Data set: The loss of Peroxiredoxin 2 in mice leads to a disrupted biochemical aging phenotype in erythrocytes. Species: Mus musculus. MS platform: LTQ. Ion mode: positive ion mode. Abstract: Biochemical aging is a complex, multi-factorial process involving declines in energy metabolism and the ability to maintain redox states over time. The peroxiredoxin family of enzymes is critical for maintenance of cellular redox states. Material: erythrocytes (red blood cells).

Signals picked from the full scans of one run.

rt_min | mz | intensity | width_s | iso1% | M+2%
4.91 | 447.3 | 2.4e4 | 2 | - | -
4.91 | 416.1 | 2.4e4 | 2 | - | -
4.91 | 357.2 | 2.2e4 | 2 | - | -
4.91 | 823.8 | 2.2e4 | 3 | 70 | -
4.91 | 373.2 | 2.2e4 | 2 | - | -
4.91 | 495.4 | 2.2e4 | 5 | - | -
4.91 | 424.3 | 2.1e4 | 2 | - | -
4.91 | 408.2 | 1.7e4 | 10 | - | -
4.91 | 496.4 | 1.4e4 | 4 | - | -
4.91 | 485.2 | 1.3e4 | 11 | 40 | -
4.91 | 477.3 | 1.2e4 | 5 | - | -
4.91 | 487.3 | 1.2e4 | 3 | - | -
4.91 | 634.5 | 1.2e4 | 4 | - | -
4.91 | 828.6 | 1.1e4 | 4 | - | -
4.91 | 472.2 | 1.1e4 | 9 | - | -
4.91 | 463.3 | 1.1e4 | 3 | - | -
4.91 | 365.1 | 1.1e4 | 3 | - | -
4.91 | 452.3 | 1.1e4 | 5 | - | -
4.91 | 497.3 | 1.0e4 | 2 | - | -
4.91 | 563.3 | 9.8e3 | 4 | - | -
4.91 | 431.3 | 3.9e4 | 3 | - | -
4.91 | 810.2 | 3.2e4 | 3 | - | -
4.91 | 425.6 | 2.1e4 | 4 | - | -
4.91 | 389.4 | 1.6e4 | 2 | - | -
4.91 | 490.4 | 1.6e4 | 3 | - | -
4.91 | 439.3 | 1.2e4 | 3 | - | -
4.91 | 475.3 | 1.2e4 | 2 | - | -
4.91 | 371.1 | 1.2e4 | 5 | - | -
4.91 | 643.4 | 9.6e3 | 2 | - | -
4.92 | 218.1 | 5.5e4 | 3 | - | -
4.92 | 411.8 | 4.6e4 | 8 | - | -
4.92 | 806.9 | 4.3e4 | 2 | - | -
4.92 | 250.1 | 3.6e4 | 2 | - | -
4.92 | 284.1 | 2.9e4 | 3 | - | -
4.92 | 242.1 | 2.2e4 | 4 | - | -
4.92 | 488.2 | 1.5e4 | 5 | - | -
4.92 | 827.2 | 1.3e4 | 2 | - | -
4.92 | 536.3 | 1.1e4 | 4 | - | -
4.92 | 496.0 | 1.1e4 | 3 | - | -
4.92 | 649.2 | 1.0e4 | 2 | - | -
4.93 | 411.2 | 4.9e4 | 12 | - | -
4.93 | 267.1 | 2.5e4 | 4 | - | -
4.93 | 660.4 | 1.2e4 | 2 | - | -
4.93 | 666.7 | 1.1e4 | 3 | - | -
4.93 | 262.0 | 4.0e4 | 3 | - | -
4.93 | 326.2 | 2.4e4 | 4 | - | -
4.93 | 374.2 | 1.1e4 | 6 | - | -
4.93 | 535.3 | 9.6e3 | 4 | - | -
4.94 | 547.4 | 6.7e4 | 3 | 34 | -
4.94 | 498.2 | 5.8e4 | 3 | - | -
4.94 | 503.4 | 4.6e4 | 3 | - | -
4.94 | 333.1 | 3.9e4 | 2 | - | -
4.94 | 323.6 | 2.0e4 | 4 | - | -
4.94 | 532.2 | 1.5e4 | 5 | - | -
4.94 | 614.6 | 9.9e3 | 4 | - | -
4.95 | 356.0 | 6.4e4 | 1 | - | -
4.95 | 377.2 | 6.1e4 | 3 | - | -
4.95 | 404.0 | 6.0e4 | 2 | - | -
4.95 | 591.4 | 5.2e4 | 2 | 31 | -
4.95 | 586.2 | 5.2e4 | 2 | 31 | 17
4.95 | 403.0 | 5.2e4 | 2 | - | -
4.95 | 386.2 | 3.4e4 | 2 | - | -
4.95 | 402.1 | 3.4e4 | 2 | - | -
4.95 | 357.1 | 3.0e4 | 3 | - | -
4.95 | 408.4 | 2.5e4 | 5 | - | -
4.95 | 630.4 | 2.1e4 | 4 | - | -
4.95 | 679.5 | 1.8e4 | 4 | 66 | -
4.95 | 287.3 | 3.3e4 | 3 | - | -
4.95 | 635.4 | 1.9e4 | 2 | - | -
4.95 | 948.1 | 1.7e4 | 3 | - | -
4.95 | 568.9 | 1.6e4 | 2 | - | -
4.95 | 674.2 | 1.3e4 | 4 | 52 | -
4.95 | 465.1 | 1.0e4 | 5 | - | -
4.96 | 349.0 | 2.7e4 | 2 | - | -
4.96 | 444.1 | 2.6e4 | 2 | - | -
4.96 | 637.8 | 1.4e4 | 5 | - | -
4.96 | 473.3 | 1.1e4 | 10 | - | -
4.96 | 610.4 | 1.0e4 | 4 | - | -
4.96 | 474.5 | 9.4e3 | 4 | - | -
4.97 | 348.0 | 6.4e4 | 2 | - | -
4.97 | 345.0 | 6.3e4 | 1 | - | -
4.97 | 330.1 | 4.3e4 | 3 | - | -
4.97 | 388.1 | 3.9e4 | 2 | - | -
4.97 | 352.2 | 3.7e4 | 2 | - | -
4.97 | 389.1 | 2.8e4 | 2 | - | -
4.97 | 353.2 | 2.0e4 | 7 | - | -
4.97 | 537.2 | 1.1e4 | 7 | - | -
4.97 | 425.1 | 1.1e4 | 6 | - | -
4.97 | 482.1 | 1.1e4 | 5 | - | -
4.97 | 381.4 | 9.5e3 | 5 | - | -
4.97 | 344.2 | 3.1e4 | 3 | - | -
4.97 | 810.8 | 3.0e4 | 2 | - | -
4.97 | 351.2 | 2.9e4 | 2 | - | -
4.97 | 412.2 | 2.9e4 | 4 | - | -
4.97 | 390.4 | 2.8e4 | 5 | - | -
4.97 | 806.0 | 1.8e4 | 4 | - | -
4.97 | 371.8 | 1.8e4 | 2 | - | -
4.97 | 416.3 | 1.4e4 | 6 | - | -
4.98 | 435.9 | 2.1e4 | 7 | - | -
4.98 | 433.5 | 1.8e4 | 3 | - | -
4.98 | 374.4 | 9.8e3 | 4 | - | -
4.98 | 365.4 | 9.6e3 | 4 | - | -
4.99 | 314.1 | 2.8e4 | 3 | - | -
4.99 | 576.1 | 1.8e4 | 2 | - | -
4.99 | 483.1 | 1.0e4 | 4 | - | -
4.99 | 519.3 | 9.8e3 | 8 | - | -
5.00 | 445.3 | 2.7e4 | 8 | - | -
5.00 | 505.4 | 2.5e4 | 3 | - | -
5.00 | 500.3 | 2.5e4 | 2 | 49 | -
5.00 | 523.0 | 2.2e4 | 2 | - | -
5.00 | 446.3 | 1.8e4 | 2 | - | -
5.00 | 122.2 | 1.2e4 | 3 | - | -
5.00 | 477.3 | 1.1e4 | 3 | - | -
5.00 | 154.2 | 1.1e4 | 6 | - | -
5.00 | 491.3 | 9.7e3 | 4 | - | -
5.01 | 311.2 | 5.5e4 | 2 | - | -
5.01 | 466.1 | 2.6e4 | 2 | - | -
5.01 | 469.2 | 2.1e4 | 3 | - | -
5.01 | 457.3 | 1.2e4 | 5 | - | -
5.01 | 551.4 | 1.1e4 | 4 | - | -
5.02 | 465.5 | 4.4e4 | 3 | - | -
5.02 | 463.3 | 3.3e4 | 3 | - | -
5.02 | 447.3 | 2.7e4 | 2 | - | -
5.02 | 462.6 | 1.7e4 | 3 | - | -
5.02 | 367.2 | 1.2e4 | 5 | - | -
5.02 | 365.0 | 1.1e4 | 3 | - | -
5.02 | 433.2 | 4.9e4 | 2 | - | -
5.02 | 437.2 | 3.7e4 | 2 | - | -
5.02 | 806.7 | 3.4e4 | 5 | - | -
5.02 | 517.4 | 2.9e4 | 2 | 51 | -
5.02 | 512.3 | 2.8e4 | 3 | 47 | -
5.02 | 805.4 | 2.4e4 | 3 | - | -
5.02 | 434.4 | 2.3e4 | 6 | - | -
5.02 | 600.4 | 2.0e4 | 3 | - | -
5.02 | 562.4 | 1.8e4 | 3 | - | -
5.02 | 557.4 | 1.7e4 | 2 | - | -
5.02 | 495.8 | 1.6e4 | 3 | - | -
5.02 | 632.1 | 1.5e4 | 1 | - | -
5.02 | 584.4 | 1.3e4 | 5 | - | -
5.02 | 537.5 | 9.9e3 | 4 | - | -
5.03 | 411.7 | 6.2e4 | 4 | - | -
5.03 | 737.9 | 1.1e4 | 5 | - | -
5.03 | 458.3 | 1.0e4 | 5 | - | -
5.04 | 272.3 | 7.1e4 | 3 | - | -
5.04 | 879.4 | 2.9e4 | 3 | - | -
5.04 | 807.4 | 2.8e4 | 3 | - | -
5.04 | 836.0 | 1.2e4 | 3 | - | -
5.04 | 565.5 | 1.2e4 | 5 | - | -
5.04 | 788.2 | 9.5e3 | 3 | - | -
5.04 | 564.3 | 9.4e3 | 4 | - | -
5.04 | 732.2 | 2.4e4 | 3 | - | -
5.04 | 690.3 | 2.3e4 | 2 | - | -
5.04 | 673.3 | 1.2e4 | 2 | - | -
5.04 | 642.1 | 9.8e3 | 3 | - | -
5.05 | 372.3 | 5.5e4 | 6 | 25 | -
5.05 | 410.7 | 5.4e4 | 2 | - | -
5.05 | 427.3 | 1.9e4 | 6 | - | -
5.05 | 693.2 | 1.6e4 | 6 | - | -
5.05 | 804.9 | 1.4e4 | 3 | - | -
5.05 | 443.7 | 1.1e4 | 3 | - | -
5.05 | 583.2 | 1.1e4 | 5 | - | -
5.05 | 549.3 | 1.0e4 | 7 | - | -
5.06 | 605.4 | 5.6e4 | 2 | 43 | -
5.06 | 561.4 | 4.0e4 | 3 | - | -
5.06 | 600.2 | 4.0e4 | 2 | 60 | -
5.06 | 556.2 | 3.8e4 | 3 | 56 | -
5.06 | 644.3 | 2.8e4 | 3 | 48 | -
5.06 | 436.4 | 2.3e4 | 2 | - | -
5.06 | 263.1 | 2.2e4 | 3 | - | -
5.06 | 376.2 | 2.2e4 | 2 | - | -
5.06 | 688.3 | 2.2e4 | 5 | - | -
5.06 | 385.2 | 2.1e4 | 7 | - | -
5.06 | 113.2 | 1.7e4 | 3 | - | -
5.06 | 452.1 | 1.3e4 | 7 | - | -
5.06 | 510.3 | 1.2e4 | 2 | - | -
5.06 | 708.5 | 1.1e4 | 3 | - | -
5.06 | 214.2 | 4.5e4 | 3 | - | -
5.06 | 694.7 | 3.9e4 | 3 | - | -
5.06 | 281.2 | 3.6e4 | 3 | - | -
5.06 | 265.0 | 3.6e4 | 3 | - | -
5.06 | 310.2 | 2.6e4 | 5 | - | -
5.06 | 686.2 | 2.4e4 | 2 | - | -
5.06 | 335.2 | 2.0e4 | 15 | - | -
5.06 | 472.4 | 1.5e4 | 2 | - | -
5.07 | 165.0 | 6.6e4 | 58 | - | -
5.07 | 834.8 | 3.4e4 | 2 | - | -
5.07 | 266.2 | 2.2e4 | 3 | - | -
5.07 | 358.2 | 1.8e4 | 2 | - | -
5.07 | 662.5 | 1.6e4 | 5 | - | -
5.07 | 541.2 | 1.6e4 | 3 | - | -
5.07 | 546.3 | 1.4e4 | 2 | - | -
5.07 | 545.2 | 1.3e4 | 3 | - | -
5.07 | 639.8 | 1.1e4 | 5 | - | -
5.07 | 681.6 | 1.0e4 | 4 | - | -
5.08 | 237.1 | 6.9e4 | 2 | - | -
5.08 | 291.2 | 6.7e4 | 2 | - | -
5.08 | 336.8 | 2.8e4 | 4 | - | -
5.08 | 691.5 | 1.5e4 | 6 | - | -
5.08 | 559.9 | 1.1e4 | 2 | - | -
5.08 | 254.1 | 7.2e4 | 2 | - | -
